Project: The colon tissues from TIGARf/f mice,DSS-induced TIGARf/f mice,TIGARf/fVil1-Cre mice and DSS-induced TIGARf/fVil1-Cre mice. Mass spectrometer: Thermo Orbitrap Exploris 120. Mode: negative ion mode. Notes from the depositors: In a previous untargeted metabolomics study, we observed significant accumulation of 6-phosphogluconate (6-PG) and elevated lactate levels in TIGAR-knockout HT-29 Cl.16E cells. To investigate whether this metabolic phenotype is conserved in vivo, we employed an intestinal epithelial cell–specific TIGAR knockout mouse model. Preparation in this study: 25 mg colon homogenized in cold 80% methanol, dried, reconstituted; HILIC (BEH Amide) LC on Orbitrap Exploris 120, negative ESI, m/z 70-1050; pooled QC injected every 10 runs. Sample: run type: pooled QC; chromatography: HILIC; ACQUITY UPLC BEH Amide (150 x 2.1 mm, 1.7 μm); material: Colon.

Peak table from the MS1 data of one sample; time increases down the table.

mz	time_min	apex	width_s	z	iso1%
563.0685	1.45	5.9e4	3	-	-
525.0383	1.45	5.8e4	3	-	-
578.4286	1.45	5.7e4	3	1	39
440.0148	1.45	4.6e4	3	1	46
439.0167	1.45	4.6e4	3	-	-
573.3966	1.45	4.3e4	3	1	36
591.0678	1.45	4.2e4	3	-	-
585.0519	1.45	4.2e4	3	-	-
521.0199	1.45	3.3e4	3	-	-
418.0319	1.45	3.3e4	3	-	-
443.0349	1.45	3.3e4	3	-	-
639.2413	1.45	3.0e4	3	-	-
522.0193	1.45	2.9e4	3	-	-
667.0568	1.45	2.8e4	3	-	-
651.0891	1.45	2.5e4	3	-	-
430.0353	1.45	2.5e4	3	-	-
393.1713	1.45	2.5e4	45	-	-
535.4224	1.45	2.3e4	2	-	-
519.2952	1.45	2.1e4	3	-	-
569.0868	1.45	2.0e4	3	-	-
401.0175	1.45	1.9e4	3	-	-
491.3147	1.46	2.9e4	6	-	-
421.2024	1.48	5.5e4	46	1	23
447.2702	1.48	2.2e4	32	-	-
398.9238	1.50	2.8e4	7	-	-
469.2826	1.50	2.3e4	39	1	40
537.3204	1.50	2.1e4	8	-	-
927.7375	1.51	1.5e5	4	-	-
704.7531	1.51	9.1e4	4	-	-
751.7655	1.51	8.9e4	4	-	-
455.3165	1.51	7.7e4	9	1	33
1044.6632	1.51	5.9e4	4	-	-
852.7174	1.51	4.3e4	4	-	-
435.2882	1.51	4.2e4	14	-	-
719.4869	1.51	4.1e4	17	-	-
937.6951	1.51	4.0e4	4	-	-
682.7621	1.51	4.0e4	4	-	-
396.1455	1.51	4.0e4	7	-	-
975.6589	1.51	3.8e4	4	-	-
395.8815	1.51	3.7e4	4	-	-
1006.6986	1.51	3.7e4	4	-	-
805.7043	1.51	3.5e4	4	-	-
456.8388	1.51	3.2e4	4	-	-
876.7076	1.51	2.8e4	4	-	-
791.7298	1.51	2.8e4	4	-	-
629.8128	1.51	2.8e4	10	-	-
961.6844	1.51	2.6e4	4	-	-
720.7279	1.51	2.5e4	4	-	-
1030.6899	1.51	2.4e4	4	-	-
509.1550	1.51	2.2e4	5	-	-
850.6793	1.51	2.0e4	6	-	-
626.7936	1.51	2.0e4	5	-	-
603.8017	1.52	2.3e5	4	-	-
842.7599	1.52	2.1e5	4	1	6
858.7338	1.52	2.0e5	4	1	6
741.8088	1.52	1.8e5	4	-	-
518.8240	1.52	1.7e5	4	-	-
943.7114	1.52	1.5e5	4	1	7
480.8590	1.52	1.3e5	4	-	-
789.7305	1.52	1.1e5	4	-	-
826.7860	1.52	1.1e5	4	-	-
1012.7151	1.52	1.1e5	4	-	-
874.7081	1.52	1.0e5	4	-	-
1028.6892	1.52	1.0e5	4	-	-
959.6853	1.52	1.0e5	4	-	-
565.8369	1.52	9.4e4	4	-	-
666.7882	1.52	8.8e4	4	-	-
650.8145	1.52	8.4e4	4	-	-
433.8461	1.52	7.6e4	4	-	-
581.8108	1.52	7.5e4	4	-	-
836.7430	1.52	7.0e4	4	-	-
496.8331	1.52	6.9e4	4	-	-
735.7918	1.52	6.8e4	4	-	-
410.1612	1.52	6.7e4	8	1	23
911.7639	1.52	6.3e4	4	-	-
619.7754	1.52	6.2e4	4	-	-
506.1200	1.52	5.1e4	4	1	24
677.4855	1.52	5.0e4	6	1	39
921.7212	1.52	5.0e4	4	-	-
627.4990	1.52	4.9e4	4	1	40
767.7392	1.52	4.6e4	4	-	-
890.6821	1.52	4.4e4	4	-	-
820.7695	1.52	4.3e4	4	-	-
690.7788	1.52	4.2e4	4	-	-
996.7414	1.52	4.2e4	4	-	-
605.8007	1.52	3.9e4	4	-	-
534.7978	1.52	3.7e4	4	-	-
504.8495	1.52	3.7e4	4	-	-
1022.6727	1.52	3.7e4	4	-	-
905.7464	1.52	3.2e4	4	-	-
706.7519	1.52	2.8e4	4	-	-
419.8704	1.52	2.7e4	4	-	-
520.8227	1.52	2.6e4	4	-	-
541.8162	1.52	2.6e4	4	-	-
848.1665	1.52	2.5e4	4	1	47
495.1393	1.52	2.3e4	5	-	-
597.7846	1.52	2.3e4	4	-	-
642.7671	1.52	2.3e4	4	-	-
557.7903	1.52	2.3e4	5	-	-
868.6905	1.52	2.3e4	4	-	-
403.9025	1.52	2.0e4	4	-	-
680.4600	1.53	9.8e4	5	1	42
424.1771	1.53	7.4e4	6	1	22
900.7193	1.53	2.2e4	7	-	-
579.1730	1.54	6.4e4	6	1	31
458.2679	1.54	4.7e4	3	1	34
730.7644	1.54	4.3e4	7	-	-
459.8572	1.54	4.2e4	13	-	-
645.7865	1.54	4.0e4	9	-	-
544.8354	1.54	3.2e4	11	-	-
661.7608	1.54	2.7e4	9	-	-
714.7904	1.54	2.7e4	8	-	-
831.7158	1.54	2.4e4	8	-	-
746.7386	1.54	2.4e4	9	-	-
432.2518	1.55	6.3e4	4	1	26
450.3334	1.55	3.9e4	45	-	-
560.8091	1.55	3.5e4	12	-	-
815.7417	1.55	2.9e4	9	-	-
390.8531	1.56	3.0e4	25	-	-
476.2782	1.57	8.1e4	7	1	32
829.1984	1.57	5.1e4	11	1	45
496.2472	1.57	4.9e4	7	-	-
475.8311	1.57	2.5e4	16	-	-
520.2468	1.57	2.3e4	6	-	-
433.3454	1.57	1.7e5	4	1	32
559.4734	1.57	6.9e4	10	-	-
415.2102	1.57	4.7e4	6	1	25
474.2623	1.58	6.2e4	7	1	28
555.4419	1.58	3.1e4	12	1	41
560.4767	1.59	2.6e4	10	1	41
557.4576	1.60	8.9e4	10	1	37
448.2468	1.60	7.9e4	8	1	22
429.3015	1.60	4.1e4	3	1	26
433.2720	1.60	4.1e4	10	-	-
866.5420	1.60	3.0e4	5	1	52
435.2343	1.60	3.0e4	6	-	-
558.2563	1.63	2.1e4	6	-	-
535.3043	1.63	5.1e4	6	1	32
433.3301	1.63	3.7e4	6	1	36
453.3007	1.65	2.2e5	10	1	32
765.5068	1.65	4.3e4	15	-	-
789.5067	1.65	6.0e4	15	-	-
434.0818	1.65	3.5e4	4	-	-
431.1078	1.65	2.9e4	4	-	-
491.1190	1.66	2.3e4	2	-	-
542.1602	1.66	2.1e4	2	-	-
457.1822	1.67	2.0e5	2	1	23
539.1857	1.67	9.2e4	2	1	25
451.1644	1.67	7.7e4	2	1	24
621.1887	1.67	4.3e4	2	1	25
394.1270	1.67	4.0e4	2	-	-
391.1534	1.67	3.9e4	2	-	-
460.1566	1.67	3.8e4	2	1	28
533.1683	1.67	3.5e4	2	-	-
475.0863	1.67	3.3e4	2	-	-
609.3411	1.67	3.3e4	2	-	-
555.1589	1.67	3.2e4	3	1	30
409.1160	1.67	3.1e4	2	-	-
697.3919	1.67	3.0e4	2	1	38
637.1612	1.67	2.8e4	3	1	29
783.5175	1.67	2.7e4	15	-	-
463.1303	1.67	2.6e4	3	-	-
492.1179	1.67	2.4e4	2	-	-
410.1139	1.67	2.4e4	3	1	42
607.2645	1.67	3.7e4	2	1	28
790.5081	1.67	3.2e4	13	1	54
489.2599	1.67	2.6e4	7	-	-
433.2211	1.68	5.1e4	4	1	22
436.1950	1.68	2.0e4	3	-	-
449.0875	1.68	3.0e4	6	-	-
531.0914	1.68	2.5e4	5	-	-
430.0189	1.68	2.4e4	5	-	-
766.5095	1.68	2.3e4	11	-	-
455.1072	1.68	2.0e4	5	-	-
408.0370	1.69	4.7e4	6	-	-
807.5180	1.69	4.2e4	12	1	46
429.0214	1.69	3.1e4	5	-	-
619.1119	1.69	2.1e4	5	-	-
537.1085	1.69	4.5e4	5	1	27
407.0391	1.69	3.9e4	6	-	-
804.5190	1.69	2.6e4	4	1	41
405.9745	1.70	2.2e4	37	-	-
627.0184	1.71	2.7e4	32	-	-
419.3142	1.75	1.9e4	23	-	-
517.2863	1.75	4.0e4	5	1	25
570.2834	1.76	3.4e4	11	1	39
757.1358	1.77	6.3e4	8	-	-
598.4186	1.77	5.4e4	3	1	38
595.4439	1.77	2.6e4	3	1	34
763.0851	1.77	2.2e4	7	-	-
678.1076	1.77	1.3e5	8	1	34
560.9893	1.77	2.0e4	31	-	-
651.0887	1.78	3.2e4	8	1	37
775.0408	1.78	2.4e4	8	1	52
751.1187	1.78	1.9e4	8	1	45
435.2344	1.78	1.9e4	2	-	-
433.2210	1.78	4.4e4	3	1	25
691.1059	1.78	2.8e4	8	-	-
758.1390	1.78	2.4e4	8	1	30
839.1376	1.78	2.1e4	8	1	37
